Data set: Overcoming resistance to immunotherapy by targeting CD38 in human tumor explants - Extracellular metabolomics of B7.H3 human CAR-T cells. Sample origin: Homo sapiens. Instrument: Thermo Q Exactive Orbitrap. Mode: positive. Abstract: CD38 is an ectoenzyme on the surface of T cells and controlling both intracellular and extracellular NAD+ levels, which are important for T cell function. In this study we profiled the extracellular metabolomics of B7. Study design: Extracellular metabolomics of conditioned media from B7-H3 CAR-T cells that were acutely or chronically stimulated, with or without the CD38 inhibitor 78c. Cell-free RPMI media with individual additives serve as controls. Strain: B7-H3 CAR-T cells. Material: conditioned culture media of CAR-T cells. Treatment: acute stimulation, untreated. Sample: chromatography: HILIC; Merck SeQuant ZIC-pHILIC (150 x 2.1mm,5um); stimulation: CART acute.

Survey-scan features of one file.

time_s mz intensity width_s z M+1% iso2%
544 230.096 8.8e5 16 - - -
544 188.067 8.5e5 9 - - -
544 376.090 8.3e5 9 - - -
544 172.097 8.1e5 17 - - -
544 371.134 7.5e5 7 - - -
544 335.013 7.0e5 13 - - -
544 335.034 6.9e5 13 - - -
544 409.112 5.8e5 10 - - -
544 265.057 4.9e5 7 - - -
544 263.074 4.8e5 9 - - -
544 761.218 4.7e5 8 - - -
544 238.119 4.3e5 14 - - -
544 280.102 4.0e5 13 - - -
544 457.172 3.5e5 7 - - -
544 405.190 3.4e5 7 - - -
544 192.102 3.3e5 9 - - -
545 372.131 2.5e6 10 - - -
545 408.079 1.1e6 11 - - -
545 383.116 9.1e5 9 - - -
545 204.087 8.1e5 17 - - -
545 242.284 7.6e5 13 - - -
545 230.127 6.6e5 8 - - -
545 382.152 6.4e5 13 - - -
545 219.027 5.7e5 7 - - -
545 225.087 5.0e5 13 - - -
545 198.076 4.8e5 11 - - -
545 163.080 3.9e5 9 - - -
545 497.179 3.8e5 8 - - -
545 241.129 3.0e5 9 - - -
546 234.077 3.0e6 9 1 25 -
546 195.106 2.7e6 14 1 13 -
546 145.049 1.8e6 18 - - -
546 184.108 1.3e6 11 - - -
546 165.051 7.9e5 11 - - -
546 571.166 7.1e5 9 - - -
546 178.071 5.5e5 11 - - -
546 674.141 3.8e5 7 - - -
548 244.079 2.0e6 8 - - -
548 284.080 1.8e6 8 - - -
548 85.029 1.4e6 22 - - -
